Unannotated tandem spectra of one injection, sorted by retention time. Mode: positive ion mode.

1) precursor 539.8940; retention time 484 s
strong (>30%): 339.2219 478.3305 537.3307
medium (5-30%): 104.1066 319.1940 321.2109 322.2173 337.2053 399.7687 479.3321 501.3997 502.3304 536.3314 538.3246

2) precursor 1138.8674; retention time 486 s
strong (>30%): 780.5552 782.5646 783.5682
medium (5-30%): 723.4960 781.5552 784.5688 785.5873
weak (<5%): 753.5888 782.3456 804.5491 1033.5702

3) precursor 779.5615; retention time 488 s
strong (>30%): 184.0725 721.4755 723.4913
medium (5-30%): 146.9818 597.4894 599.5052 600.5035 722.4805 724.4975 779.5527
weak (<5%): 86.0969 133.0860 598.4850 637.5501

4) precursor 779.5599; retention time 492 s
strong (>30%): 184.0740 721.4774 723.4924
medium (5-30%): 146.9818 597.4822 599.5009 722.4833 724.4976
weak (<5%): 86.0948 504.3409 577.5297 598.4922 760.5788 778.0464

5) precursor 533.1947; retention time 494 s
strong (>30%): 161.0956 175.1140 231.1729 382.1860
medium (5-30%): 164.0206 184.0743 232.1767 331.2145 339.2511 381.2349 383.1885 393.9355

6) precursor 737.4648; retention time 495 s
strong (>30%): 184.0731
medium (5-30%): 179.0499 185.0781 308.0914 734.5671
weak (<5%): 76.0196 162.0223 165.0900 186.0769 309.0950 735.5693

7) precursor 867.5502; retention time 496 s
strong (>30%): 184.0740 867.5465
medium (5-30%): 86.0957 185.0821 364.9741 597.4904 603.5377 604.5501 686.1104 725.5558 780.5505 782.5662 783.5670 806.5661

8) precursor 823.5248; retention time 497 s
strong (>30%): 184.0738 823.5154
medium (5-30%): 762.5950 764.6035 782.5590
weak (<5%): 52.0428 104.1083 502.3322 504.3679 820.5835 821.5915 821.6498

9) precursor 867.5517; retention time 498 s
strong (>30%): 867.5436
medium (5-30%): 184.0756 603.5245 604.5371 782.5767 808.5774
weak (<5%): 89.0598 724.4926 725.5931 780.5634 781.5870 783.5808 806.5707 852.5818

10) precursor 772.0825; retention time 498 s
strong (>30%): 184.0740
medium (5-30%): 385.2701 758.5635 759.5696 760.5853 761.5901 768.5829
weak (<5%): 159.1399 185.0778 186.0775 627.5469 723.4974 762.5848 769.6019

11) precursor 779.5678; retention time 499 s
strong (>30%): 184.0739 723.4932
medium (5-30%): 146.9839 597.4846 599.5038 721.4742 722.4787 724.4963
weak (<5%): 86.0964 577.5089 598.4962 637.5554 725.5659 779.5611

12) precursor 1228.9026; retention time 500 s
strong (>30%): 780.5557 782.5689 783.5705
medium (5-30%): 726.5815 753.5984 758.5665 760.5849 781.5494 784.5776 800.5478
weak (<5%): 761.5873 807.5739 808.5823 833.5767

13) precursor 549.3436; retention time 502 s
strong (>30%): 549.3398
medium (5-30%): 295.1929 296.1904 313.2122 331.2209 339.2228 343.1923 478.3321
weak (<5%): 107.0833 221.1136 255.1222 321.2148 507.3401 514.3521

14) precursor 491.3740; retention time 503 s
strong (>30%): 491.3690
medium (5-30%): 195.0942 489.3497

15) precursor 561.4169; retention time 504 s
strong (>30%): 561.4120
medium (5-30%): 559.4176
weak (<5%): 184.0685 301.2097 337.2279 339.2256 339.2598 543.3998 559.1262

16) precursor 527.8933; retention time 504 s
strong (>30%): 478.3305
medium (5-30%): 89.0636 313.2083 319.1928 320.1973 321.2073 322.2106 337.2081 338.2112 339.2176 340.2252 400.2686 400.7786 479.3345

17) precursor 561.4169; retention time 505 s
strong (>30%): 561.4141
medium (5-30%): 165.0904 284.1900 319.1889 337.2319 339.2308 478.3307 559.1317 559.4100 559.5100
weak (<5%): 413.3139 543.4031

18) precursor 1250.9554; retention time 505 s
strong (>30%): 780.5521 782.5657 783.5686
medium (5-30%): 184.0739 725.5674 781.5506 784.5789 785.5940 804.5486 806.5693
weak (<5%): 726.5556 759.5482 761.5864 782.5053

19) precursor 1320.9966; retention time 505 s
strong (>30%): 780.5504 781.5594 782.5694 783.5770
medium (5-30%): 104.1052 760.5839 784.5708 785.5762 786.6004 832.5890
weak (<5%): 184.0697 725.5453 754.5778 788.5396

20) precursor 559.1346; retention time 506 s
strong (>30%): 559.1308
weak (<5%): 184.0749 281.1712 283.1924 478.3364 543.4043

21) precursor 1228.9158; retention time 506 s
strong (>30%): 780.5486 782.5676 783.5716
medium (5-30%): 760.5931 761.5952 781.5572 784.5707 806.5703
weak (<5%): 723.4889 758.5676 762.5921 808.5795 809.5746 867.5395

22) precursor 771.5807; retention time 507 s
strong (>30%): 184.0736
medium (5-30%): 133.0855 185.0755 385.2725 758.5681 760.5845 767.5844 768.5872
weak (<5%): 147.1013 390.2776 753.5826 759.5747 761.5849 769.5715

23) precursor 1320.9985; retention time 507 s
strong (>30%): 782.5687 783.5690
medium (5-30%): 725.5634 780.5577 781.5552 784.5742 785.5834
weak (<5%): 638.3117 758.5756 760.5753 781.4952 833.5887 850.5562 868.5453

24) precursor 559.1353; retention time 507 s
strong (>30%): 559.1301
medium (5-30%): 281.1775
weak (<5%): 81.0709 221.1232 223.0603 225.0607 339.2390 357.0643 358.0692 545.3683 557.3688

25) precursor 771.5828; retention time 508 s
strong (>30%): 184.0733
medium (5-30%): 185.0751 759.5714 760.5906 767.5825 768.5825 769.5925
weak (<5%): 89.0608 133.0873 390.2721 753.5782 758.5634 761.5706 771.5719

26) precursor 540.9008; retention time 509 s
strong (>30%): 321.2093 339.2215 478.3291
medium (5-30%): 223.0656 319.1939 322.2140 337.2055 356.0742 357.2314 419.3230 479.3277 539.2365 539.2798 539.3658

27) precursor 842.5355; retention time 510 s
strong (>30%): 184.0730 782.5645 783.5720
medium (5-30%): 146.9812 599.4963 721.4744 723.4924 724.5038 780.5528 781.5326 784.5741 838.5519 839.5529 840.5496

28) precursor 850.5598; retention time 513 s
strong (>30%): 184.0737 782.5676
medium (5-30%): 89.0629 146.9806 185.0729 275.9662 478.3298 599.5031 721.4802 723.4896 780.5505 781.5392 783.5726 784.5720

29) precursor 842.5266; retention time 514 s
strong (>30%): 184.0739 782.5620
medium (5-30%): 185.0762 577.5262 597.4764 599.4996 723.4911 724.5058 725.5411 780.5468 781.5518 783.5692 839.6284 840.5279

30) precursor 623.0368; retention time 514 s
strong (>30%): 540.0063 623.0314
medium (5-30%): 289.9428 331.9543 351.9604 393.9751 413.9747 415.9725 455.9894 475.9938 477.9919 541.0128 558.0170
weak (<5%): 373.9677

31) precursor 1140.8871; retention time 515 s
strong (>30%): 780.5552 782.5688 783.5727
medium (5-30%): 723.4900 754.5820 781.5522 782.5029 784.5767 808.6022 809.5856 809.6454
weak (<5%): 668.5087 725.5541 806.5602

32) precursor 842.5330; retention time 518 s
strong (>30%): 184.0735 782.5652
medium (5-30%): 185.0770 599.5012 723.5052 780.5425 783.5721 784.5665 838.5552 839.5546 840.5304 842.5204
weak (<5%): 721.4907 724.4970

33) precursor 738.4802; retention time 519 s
strong (>30%): 184.0737 735.5679 736.4314
medium (5-30%): 89.0600 133.0878 147.1013 185.0779 191.1293 192.1326 205.1419 715.4780 734.5695 735.4269 736.5793

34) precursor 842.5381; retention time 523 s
strong (>30%): 184.0735 782.5656
medium (5-30%): 185.0766 599.4944 600.5011 723.5012 724.5002 780.5462 781.5195 781.5547 783.5754 784.5730 839.5655 840.5494

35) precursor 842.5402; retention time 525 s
strong (>30%): 184.0736 782.5710
medium (5-30%): 185.0790 599.4991 723.4930 779.6099 780.5540 781.5647 783.5706 838.5550 838.6303 839.5645 839.6360 840.5298

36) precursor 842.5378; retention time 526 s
strong (>30%): 184.0730 782.5700
medium (5-30%): 89.0601 146.9825 185.0770 599.5007 723.4932 780.5572 783.5695 838.5576 838.6201 840.5511 840.6358 842.5284

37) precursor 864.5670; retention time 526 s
strong (>30%): 184.0736 603.5378 604.5371
medium (5-30%): 601.5184 602.5115 605.5428 782.5640 806.5687 807.5669 808.5825 809.5851 860.5895 861.6050 862.5878

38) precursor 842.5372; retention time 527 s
strong (>30%): 184.0728 782.5660
medium (5-30%): 146.9814 185.0773 599.5009 723.5013 780.5732 781.5539 783.5684 838.6280 840.5178 840.5830
weak (<5%): 577.5275 784.5754

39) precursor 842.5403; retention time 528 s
strong (>30%): 184.0733 782.5679
medium (5-30%): 146.9791 185.0778 599.5026 723.4968 724.5062 780.5609 781.5076 781.5656 783.5632 838.6178 839.6326 840.5714

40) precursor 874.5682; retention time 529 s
strong (>30%): 184.0737
medium (5-30%): 145.1218 146.9841 185.0718 187.1143 203.1677 311.1501 695.4701 747.5005 806.5703 807.5633 808.5894 809.5755 872.5665

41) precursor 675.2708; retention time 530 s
strong (>30%): 407.1428 675.2650
medium (5-30%): 89.0603 184.0727 185.0773 408.1404
weak (<5%): 133.0844 136.0788 165.0840 173.0997 177.1095 409.1463 435.3537 553.3328

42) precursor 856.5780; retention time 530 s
strong (>30%): 184.0732
medium (5-30%): 146.9862 185.0760 675.5300 799.5238 800.5182 854.5586 856.5721
weak (<5%): 133.0842 282.8448 284.0014 504.3485 782.5610 853.5331

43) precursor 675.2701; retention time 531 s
strong (>30%): 407.1414 675.2641
medium (5-30%): 133.0865 184.0724 408.1468 637.4406
weak (<5%): 101.0956

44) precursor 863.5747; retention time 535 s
strong (>30%): 184.0750 603.5363
medium (5-30%): 601.5169 604.5406 605.5395 747.4931 782.5569 801.4601 806.5748 807.5688 808.5802 859.6028 860.5936 861.5406

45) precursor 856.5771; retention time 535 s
strong (>30%): 184.0741 856.5739
medium (5-30%): 86.0955 117.0893 147.1023 219.1268 504.3492 601.5258 676.5358 725.4961 799.5231 854.5571
weak (<5%): 129.0947 191.1265

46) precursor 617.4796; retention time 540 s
strong (>30%): 540.0052 617.4747
medium (5-30%): 138.0558 168.0649 264.2689 337.2348 339.2546 393.9770 455.9858 475.9995 477.9904 558.0146 615.4588
weak (<5%): 413.9735

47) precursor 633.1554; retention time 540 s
strong (>30%): 633.1494
weak (<5%): 202.1255 223.0638 291.2343 329.2401 356.0699 357.0700 431.0964 432.0966 470.3704 631.4647

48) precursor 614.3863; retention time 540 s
strong (>30%): 168.0664 223.0631 355.0706 356.0716 357.0697 371.0998
medium (5-30%): 138.0533 186.0794 264.2675 329.2417 339.2485 372.1004 520.5086 611.3381

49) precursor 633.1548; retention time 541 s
strong (>30%): 633.1511
medium (5-30%): 357.0688
weak (<5%): 184.0749 223.0685 225.0562 226.0631 299.0664 355.0638 356.0587 358.0658 373.1007 431.1007 630.4705 631.4677

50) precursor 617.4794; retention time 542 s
strong (>30%): 540.0059 617.4737
medium (5-30%): 337.2338 339.2510 340.2598 393.9691 477.9882 558.0145 615.4622
weak (<5%): 138.0537 264.2702 351.9545 455.9820 475.9960

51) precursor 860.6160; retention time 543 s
strong (>30%): 184.0739 262.2515 518.4946 603.5373 604.5405
medium (5-30%): 263.2531 280.2613 500.4855 501.4902 519.4982 601.5145 801.4926 806.5675 858.5874

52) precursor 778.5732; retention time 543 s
strong (>30%): 184.0734
medium (5-30%): 146.9827 599.5011 723.4906
weak (<5%): 86.0969 185.0769 577.5197 597.4874 600.5077 721.4769 724.4963

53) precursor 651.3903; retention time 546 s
strong (>30%): 184.0730 651.3812
medium (5-30%): 132.9870 264.2723 363.1735
weak (<5%): 123.1166 211.1042 223.0193 271.1492

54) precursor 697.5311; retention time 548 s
strong (>30%): 514.4595 515.4560 638.4491 639.4576 697.5332
medium (5-30%): 86.0964 89.0606 146.9811 184.0745 191.1260 339.2832 492.4827 516.4708 663.4473

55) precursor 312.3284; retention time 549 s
strong (>30%): 312.3247
medium (5-30%): 88.0764 95.0865 102.0914 112.1119 116.1061 130.1217 135.1166
weak (<5%): 81.0697

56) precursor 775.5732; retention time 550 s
strong (>30%): 184.0733 756.5530
medium (5-30%): 133.0856 185.0774 387.2897 757.5573 772.5281 772.5980 773.5963 773.6483
weak (<5%): 633.5107 637.5507 771.5817 773.5528

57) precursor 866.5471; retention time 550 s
strong (>30%): 184.0724 603.5339 604.5375 806.5655 808.5822 809.5835
medium (5-30%): 146.9820 605.5485 625.5093 697.5319 747.5062 749.5067 810.5837 866.5443

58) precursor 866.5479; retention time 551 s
strong (>30%): 184.0733 603.5314 604.5405 808.5848 809.5845
medium (5-30%): 86.1001 605.5424 625.5175 697.5237 747.5013 749.5003 750.5220 806.5745 866.5404

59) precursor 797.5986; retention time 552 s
strong (>30%): 184.0738
medium (5-30%): 782.5639 797.6068
weak (<5%): 185.0774 305.9815 657.5120 783.5756 786.5959 787.6023 793.5840 794.6085 795.6213

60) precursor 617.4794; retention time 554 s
strong (>30%): 477.9916 540.0054 617.4703
medium (5-30%): 337.2373 339.2505 340.2516 393.9723 395.9650 413.9654 415.9704 455.9850 475.9958 558.0152 615.4561

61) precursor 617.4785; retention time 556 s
strong (>30%): 339.2523 475.9944 477.9889 540.0068 617.4747
medium (5-30%): 184.0721 289.9413 331.9578 337.2333 340.2542 393.9669 455.9839 558.0156 615.5793

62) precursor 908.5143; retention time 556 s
strong (>30%): 305.9803 908.5056
medium (5-30%): 184.0718 283.0201 303.9851 306.9815 424.2572 437.1973 439.1923 507.3839 723.5089 782.5663 808.5797 906.4987

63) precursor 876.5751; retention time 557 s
strong (>30%): 184.0735 808.5825
medium (5-30%): 146.9827 305.9846 502.3252 625.5248 747.4907 749.5115 750.5169 806.5667 809.5847 810.5904
weak (<5%): 506.3726 874.5815

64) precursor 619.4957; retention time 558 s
strong (>30%): 339.2515 477.9905 540.0067 558.0167 617.4758 619.4907
medium (5-30%): 337.2337 340.2536 393.9687 413.9727 415.9719 455.9853 475.9927 541.0060

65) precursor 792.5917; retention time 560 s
strong (>30%): 184.0735
medium (5-30%): 185.0768 186.0784 788.6083
weak (<5%): 125.0012 731.5004 789.6116 790.5727

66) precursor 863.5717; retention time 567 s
strong (>30%): 184.0738 264.2688 520.5089 603.5338 808.5851 809.5837
medium (5-30%): 146.9806 521.5162 604.5428 723.5357 724.5385 749.5137 805.5012 860.5940

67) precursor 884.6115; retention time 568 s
strong (>30%): 884.6074
medium (5-30%): 184.0735 283.0175
weak (<5%): 284.0213 305.9828 307.9786 502.3328 506.3553 603.5377 604.5324 625.5106 627.5322 882.5317 882.5925

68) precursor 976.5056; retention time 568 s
strong (>30%): 808.5840 809.5796
medium (5-30%): 64.9789 86.0993 191.1320 625.5063 664.4691 749.5012 790.5637 806.5703 810.5896 828.5351 835.6646 856.5620

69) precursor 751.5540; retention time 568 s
strong (>30%): 184.0743
medium (5-30%): 85.1001 89.0608 133.0876 294.3206 307.3013 359.2603 360.2594 361.2720 392.2910 611.5393 613.5619 614.5637 751.5496

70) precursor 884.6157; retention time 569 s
strong (>30%): 884.6080
medium (5-30%): 283.0188
weak (<5%): 184.0736 305.9801 502.3301 503.3348 507.3671 603.5282 627.5354 724.5547 828.5361 881.5973 882.5052 882.5911

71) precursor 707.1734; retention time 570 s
strong (>30%): 184.0735 707.1685
medium (5-30%): 185.0769 186.0778
weak (<5%): 86.0970 124.9998 343.0119 703.5710

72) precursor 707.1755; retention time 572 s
strong (>30%): 184.0738 707.1691
medium (5-30%): 185.0767 186.0777
weak (<5%): 86.0956 133.0853 159.1408 223.0622 285.0133 355.0737 356.0728 357.0660 359.0253 373.1024

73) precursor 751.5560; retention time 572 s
strong (>30%): 184.0735
medium (5-30%): 89.0578 185.0775 330.2779 359.2593 361.2725 387.2839 388.2928 392.2923 570.5285 609.5293 611.5441 613.5593 614.5563

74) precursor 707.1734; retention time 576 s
strong (>30%): 184.0735
medium (5-30%): 185.0757 186.0775 707.1675
weak (<5%): 86.0978 164.9175 181.0862 187.0836 223.0934 543.9922 591.3599 705.5181 705.6723

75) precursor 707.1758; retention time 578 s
strong (>30%): 184.0731
medium (5-30%): 86.0972 185.0773 186.0780 707.1698
weak (<5%): 59.0486 125.0004 159.1370 213.1157 408.7570 417.2471 520.0055 547.3528 704.5629

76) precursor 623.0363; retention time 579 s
strong (>30%): 540.0061 623.0313
medium (5-30%): 331.9545 351.9608 393.9715 413.9775 415.9697 455.9856 457.9866 475.9942 477.9890 541.0043 558.0159
weak (<5%): 289.9444

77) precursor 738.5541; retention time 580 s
strong (>30%): 184.0740 738.5490
medium (5-30%): 86.0966 185.0778
weak (<5%): 147.1004 159.1387 502.3260

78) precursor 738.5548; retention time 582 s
strong (>30%): 184.0732
medium (5-30%): 738.5489
weak (<5%): 86.0969 124.9994 185.0762 597.4896 681.4922

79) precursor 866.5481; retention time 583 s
strong (>30%): 184.0730 749.5037 808.5837 809.5879
medium (5-30%): 185.0749 603.5325 604.5374 750.5106 804.5527 805.5609 808.6561 810.5898 864.5696 866.5469

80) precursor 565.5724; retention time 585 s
strong (>30%): 282.2816 310.3123
medium (5-30%): 151.0739 280.7911 281.2926 283.2848 299.3068 300.3036 309.3341 311.3118 327.3365 328.3368 335.1778 379.2092

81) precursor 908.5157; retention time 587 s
strong (>30%): 305.9805 908.5060
medium (5-30%): 104.1070 123.0476 184.0727 283.0205 306.9820 341.3098 808.5747 904.4825 905.4830 906.5035
weak (<5%): 519.2625 523.2451

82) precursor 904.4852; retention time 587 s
strong (>30%): 184.0721 305.9797 904.4718
medium (5-30%): 303.9879 306.9802 835.6807
weak (<5%): 239.1917 629.5439 808.5679 833.5781 836.6756

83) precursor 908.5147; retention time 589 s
strong (>30%): 305.9804 908.5092
medium (5-30%): 184.0746 283.0121 306.9834 651.5337 904.4799 905.4749 906.4861
weak (<5%): 307.9869 601.5209 652.5604 782.5769 804.5517

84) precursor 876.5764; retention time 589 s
strong (>30%): 184.0734 808.5798 809.5906
medium (5-30%): 117.0929 621.4738 745.4623 749.5062 750.5226 804.5485 805.5624 806.5487 809.6636 810.5952 816.5887

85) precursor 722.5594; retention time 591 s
strong (>30%): 722.5549
medium (5-30%): 184.0739
weak (<5%): 83.0874 89.0601 146.9816 185.0761 337.2739 363.2934 540.4725 542.4832 593.4260 664.4730 665.4727 685.4318

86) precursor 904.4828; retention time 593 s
strong (>30%): 305.9804 904.4727
medium (5-30%): 86.0955 184.0744 306.9811 502.3216 599.5059 600.5178 604.2606 723.5494 832.6302 837.6842 866.5574 900.6409

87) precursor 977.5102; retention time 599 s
strong (>30%): 808.5826 809.5934
medium (5-30%): 146.9801 184.0754 407.2083 622.4820 746.4982 749.5238 804.5640 805.5544 806.5739 810.6055 811.5853 856.5957

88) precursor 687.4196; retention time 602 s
strong (>30%): 184.0724 687.4127
medium (5-30%): 685.4366
weak (<5%): 181.0908 185.0784 209.0767 327.1765 560.3878 685.3250 685.5583 685.6243

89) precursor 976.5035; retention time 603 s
strong (>30%): 804.5505 805.5549 808.5834 809.5805
medium (5-30%): 184.0736 621.4832 622.4885 625.5177 745.4742 749.5080 806.5549 807.5594 810.5986 833.5892

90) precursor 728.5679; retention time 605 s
strong (>30%): 184.0730
medium (5-30%): 337.2722 363.2898 685.4386
weak (<5%): 93.0736 109.0989 185.0757 205.1439 335.2579 338.2760 339.2827 392.2888 393.3004 725.5812

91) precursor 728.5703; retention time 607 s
strong (>30%): 184.0734
medium (5-30%): 337.2712 685.4315 686.4410
weak (<5%): 107.0866 133.0854 185.0746 193.0818 267.1227 295.1501 308.1975 393.2959 585.4883 725.3071

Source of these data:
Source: Homo sapiens
Mass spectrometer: maXis
Study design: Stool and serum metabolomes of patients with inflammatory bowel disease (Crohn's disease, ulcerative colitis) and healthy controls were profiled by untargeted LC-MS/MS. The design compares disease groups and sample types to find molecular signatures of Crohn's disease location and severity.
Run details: clinical group: inflammatory bowel disease; material: blood serum
Project: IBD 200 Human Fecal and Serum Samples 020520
